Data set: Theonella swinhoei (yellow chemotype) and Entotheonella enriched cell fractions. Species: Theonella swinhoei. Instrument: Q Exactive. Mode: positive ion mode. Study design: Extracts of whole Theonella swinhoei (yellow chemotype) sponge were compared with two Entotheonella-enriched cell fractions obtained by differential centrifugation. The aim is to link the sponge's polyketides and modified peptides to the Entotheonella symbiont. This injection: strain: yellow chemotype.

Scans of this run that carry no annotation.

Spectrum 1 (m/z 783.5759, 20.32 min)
171.0053[6]
189.0158[10]
281.1722[11]
282.1758[2]
301.1408[25]
302.1441[5]
393.2973[100]
394.3007[30]
395.3038[5]
413.2659[39]
414.2693[12]

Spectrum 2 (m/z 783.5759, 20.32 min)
171.0052[8]
189.0159[10]
281.1723[11]
301.1411[25]
302.1444[6]
393.2974[100]
394.3009[34]
395.3039[6]
413.2661[40]
414.2696[14]
415.2727[2]

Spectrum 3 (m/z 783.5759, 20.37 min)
171.0053[6]
189.0160[9]
281.1721[10]
301.1409[24]
302.1441[4]
393.2973[100]
394.3008[27]
395.3035[3]
413.2660[40]
414.2693[11]

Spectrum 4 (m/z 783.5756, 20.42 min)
171.0053[6]
189.0159[10]
281.1721[11]
301.1408[25]
302.1441[5]
393.2973[100]
394.3006[29]
395.3038[4]
413.2659[40]
414.2692[12]

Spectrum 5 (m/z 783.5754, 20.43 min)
171.0052[7]
189.0159[10]
281.1722[10]
282.1753[2]
301.1410[27]
302.1444[6]
393.2973[100]
394.3007[34]
395.3036[6]
413.2661[39]
414.2693[15]
415.2714[3]

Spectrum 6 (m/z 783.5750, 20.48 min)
171.0053[6]
189.0160[9]
281.1724[10]
301.1410[25]
302.1442[4]
393.2975[100]
394.3010[26]
395.3043[3]
413.2662[38]
414.2695[10]

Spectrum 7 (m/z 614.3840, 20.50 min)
105.0340[100]
106.0373[9]
149.0235[45]
196.9743[12]
203.9991[14]
214.9850[17]
235.0264[23]
237.0223[9]
247.0264[12]
249.0424[27]
253.0374[11]
257.0105[24]
259.0060[10]
263.0577[43]
265.0358[13]
265.0557[10]
267.0548[18]
281.0692[11]
291.0892[25]
293.0847[9]
301.0006[15]
319.0111[71]
320.0140[12]
321.0067[30]
326.9797[21]
328.9752[11]
337.0217[25]
339.0179[11]
342.0275[11]
344.9904[68]
345.9929[11]
346.9862[29]
354.3362[8]
457.1157[20]
459.1115[9]
569.2406[8]

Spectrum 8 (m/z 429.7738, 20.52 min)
71.0864[100]
72.0897[5]
131.0005[3]
155.0366[3]
158.9952[4]
174.9902[5]
177.0058[4]
185.0472[4]
193.0007[9]
194.9962[4]
202.9850[38]
203.0579[4]
203.9886[3]
204.9804[16]
211.0112[5]
220.9954[15]
222.9908[7]
235.0265[6]
237.0239[3]
239.0058[7]
241.0015[3]
244.0113[4]
269.1047[5]
279.0151[5]
287.1168[5]
307.0110[9]
309.0065[3]
315.1106[15]
317.1058[7]
325.0216[11]
327.0172[4]
333.1209[4]
343.0322[5]
345.0279[3]
351.1311[3]
427.2343[3]

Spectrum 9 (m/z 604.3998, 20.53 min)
105.0340[100]
149.0232[13]
196.9746[12]
202.9850[17]
203.9999[12]
214.9850[17]
235.0266[24]
237.0227[10]
247.0264[10]
249.0428[22]
253.0385[9]
257.0105[25]
259.0062[10]
263.0579[43]
265.0355[12]
265.0554[11]
267.0546[18]
281.0692[12]
291.0892[24]
293.0848[10]
301.0005[17]
319.0111[69]
320.0138[12]
321.0066[28]
325.0218[8]
326.9805[22]
328.9747[9]
337.0216[23]
339.0168[11]
342.0273[10]
344.9904[67]
345.9933[12]
346.9860[30]
457.1153[18]
459.1122[8]
569.2420[9]

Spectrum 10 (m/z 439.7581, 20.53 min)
71.0863[100]
72.0897[6]
105.0340[28]
149.0233[4]
196.9745[4]
202.9850[9]
204.9808[4]
214.9848[5]
220.9947[8]
222.9905[3]
235.0263[5]
239.0048[5]
241.0008[2]
247.0267[3]
249.0429[4]
257.0109[4]
263.0577[7]
287.0430[4]
291.0896[3]
315.1104[5]
317.1060[2]
319.0107[9]
321.0056[5]
326.9796[4]
331.0318[5]
333.1213[4]
335.1161[3]
337.0226[3]
344.9902[9]
346.9866[4]
349.0428[17]
350.0469[3]
351.0385[7]
351.1313[4]
353.1271[2]
385.2290[3]

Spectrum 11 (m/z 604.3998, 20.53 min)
105.0340[100]
149.0234[13]
196.9743[11]
202.9849[16]
203.9995[13]
214.9848[16]
235.0265[25]
237.0230[9]
247.0263[12]
249.0425[26]
251.0422[9]
253.0369[10]
257.0104[23]
259.0060[8]
263.0579[39]
265.0347[8]
265.0547[12]
267.0554[15]
281.0691[12]
291.0891[22]
293.0844[9]
301.0000[17]
315.1102[10]
319.0110[65]
320.0142[11]
321.0063[28]
326.9799[22]
328.9752[10]
337.0215[26]
339.0167[10]
342.0269[11]
344.9903[64]
345.9929[11]
346.9860[27]
457.1146[18]
569.2403[8]

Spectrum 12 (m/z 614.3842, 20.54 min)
105.0340[100]
149.0234[46]
159.0317[7]
196.9742[10]
203.9991[9]
214.9847[17]
235.0264[19]
237.0229[8]
247.0265[12]
249.0427[24]
253.0366[9]
257.0104[22]
259.0057[9]
263.0577[42]
265.0351[11]
265.0550[11]
267.0553[15]
281.0694[13]
291.0895[20]
293.0841[9]
300.9998[12]
319.0110[61]
320.0139[10]
321.0064[25]
326.9799[21]
328.9761[10]
337.0218[24]
339.0175[12]
342.0263[10]
344.9900[64]
345.9941[10]
346.9861[27]
354.3372[8]
457.1156[16]
459.1118[8]
569.2432[7]

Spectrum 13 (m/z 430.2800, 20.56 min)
71.0863[100]
72.0897[6]
131.0005[3]
155.0365[3]
158.9950[3]
174.9902[4]
177.0060[4]
185.0473[3]
193.0006[7]
194.9962[3]
202.9850[34]
203.0571[3]
203.9882[3]
204.9803[14]
211.0112[6]
218.9949[3]
220.9954[14]
222.9909[6]
235.0266[6]
239.0054[7]
241.0004[2]
244.0114[3]
269.1041[4]
279.0146[4]
287.1165[5]
307.0110[8]
309.0063[4]
315.1113[13]
317.1053[6]
325.0213[9]
327.0169[4]
333.1213[3]
343.0319[6]
345.0276[3]
351.1315[3]
427.2353[3]

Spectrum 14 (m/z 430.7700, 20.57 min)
71.0864[100]
72.0896[6]
131.0006[3]
155.0363[3]
158.9952[3]
174.9903[5]
177.0056[4]
185.0472[3]
193.0008[8]
194.9965[3]
202.9850[34]
203.0573[3]
203.9889[2]
204.9804[15]
211.0111[5]
218.9951[3]
220.9955[16]
222.9908[7]
235.0263[5]
239.0060[7]
241.0005[3]
244.0113[4]
269.1043[3]
279.0143[4]
285.0996[3]
287.1163[5]
307.0112[8]
309.0064[4]
315.1105[11]
317.1062[6]
325.0218[9]
327.0175[4]
333.1207[4]
343.0324[5]
353.1272[2]
427.2362[2]

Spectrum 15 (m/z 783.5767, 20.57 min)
105.0342[3]
171.0053[6]
189.0160[9]
281.1724[11]
301.1411[24]
302.1435[5]
393.2974[100]
394.3009[28]
395.3029[5]
413.2661[38]
414.2694[11]

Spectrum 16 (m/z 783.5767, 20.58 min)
171.0054[6]
184.0732[3]
189.0158[8]
281.1722[9]
301.1408[24]
302.1441[4]
393.2974[100]
394.3008[26]
395.3027[3]
413.2662[39]
414.2693[10]

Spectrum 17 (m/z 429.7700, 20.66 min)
71.0864[100]
72.0895[3]
74.0970[4]
98.9847[9]
193.0009[5]
202.9851[23]
203.0224[5]
204.9806[9]
211.0108[3]
217.9984[4]
218.9951[9]
220.9949[10]
221.0329[4]
222.9911[4]
225.9933[4]
235.0267[4]
239.0054[3]
241.0025[4]
267.8826[3]
285.8937[4]
287.1135[3]
295.8789[5]
307.0110[5]
315.1096[8]
315.1485[7]
317.1062[4]
323.0197[3]
325.0198[5]
331.0692[4]
331.1194[3]
333.1227[2]
333.1581[8]
335.1152[3]
343.0326[4]
353.1265[7]

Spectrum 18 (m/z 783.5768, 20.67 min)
171.0052[5]
184.0736[3]
189.0165[9]
281.1727[10]
301.1411[24]
302.1440[4]
393.2974[100]
394.3010[25]
395.3034[3]
413.2662[39]
414.2697[11]

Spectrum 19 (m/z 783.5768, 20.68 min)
171.0051[7]
184.0736[3]
189.0155[7]
281.1709[9]
301.1408[24]
302.1452[6]
393.2972[100]
394.3009[27]
395.3040[4]
413.2658[40]
414.2692[12]

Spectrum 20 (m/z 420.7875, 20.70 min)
69.0707[2]
71.0863[100]
72.0897[2]
105.0338[3]
149.0239[11]
187.0245[5]
199.0449[3]
202.9678[8]
202.9851[5]
203.0232[27]
216.9811[2]
220.9952[3]
221.0333[25]
221.9847[3]
222.9904[7]
225.9830[3]
226.0386[3]
239.0053[3]
241.0000[6]
266.9596[3]
297.1358[5]
311.0402[6]
315.1478[49]
316.1507[8]
329.0516[10]
331.0335[3]
333.1583[34]
334.1613[3]
338.1648[5]
349.0427[9]
351.0380[3]
355.0301[2]

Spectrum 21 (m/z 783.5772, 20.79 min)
171.0056[5]
189.0160[11]
281.1721[11]
301.1413[19]
302.1454[2]
393.2975[100]
394.3014[22]
413.2667[38]
414.2730[10]

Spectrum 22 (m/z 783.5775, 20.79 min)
92.0381[2]
171.0053[3]
189.0157[12]
281.1732[14]
283.2628[2]
301.1412[25]
302.1434[6]
393.2974[100]
394.3010[31]
395.3017[2]
413.2661[42]
414.2683[9]

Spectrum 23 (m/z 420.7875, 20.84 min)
69.0707[3]
71.0864[100]
72.0895[3]
92.0376[9]
93.0228[3]
105.0340[4]
123.1174[3]
134.1254[3]
149.0235[23]
184.9548[3]
187.0240[7]
202.9681[27]
203.0229[34]
220.9775[3]
221.0336[36]
221.9851[4]
225.9841[13]
239.9954[3]
266.9583[4]
297.1384[4]
315.0919[5]
315.1480[62]
316.1503[14]
329.0508[12]
333.1593[62]
334.1633[11]
338.1081[4]
338.1629[6]
351.0381[4]
353.1246[5]
356.1747[4]

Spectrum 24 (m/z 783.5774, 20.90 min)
166.8251[2]
171.0050[3]
182.0274[2]
189.0150[8]
281.1723[10]
283.2641[4]
301.1417[22]
393.2974[100]
394.3011[28]
395.3039[4]
413.2666[43]
414.2678[13]
626.1757[3]
694.5224[3]
701.3559[3]

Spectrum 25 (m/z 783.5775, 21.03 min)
64.9819[4]
281.1725[9]
301.1400[22]
302.1425[5]
393.2979[100]
394.3004[24]
413.2646[37]
652.7764[5]

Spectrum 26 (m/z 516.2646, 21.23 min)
56.9659[3]
57.0707[4]
60.0453[3]
71.0864[14]
144.9320[3]
197.0127[18]
203.0217[4]
205.1109[17]
215.0224[13]
221.0340[4]
222.9913[28]
223.1220[4]
241.0021[100]
242.0055[4]
245.9828[3]
259.0105[4]
263.9908[3]
264.0172[6]
270.0091[33]
309.1368[25]
327.1475[16]
332.1525[4]
335.1167[30]
353.1261[87]
354.1307[8]
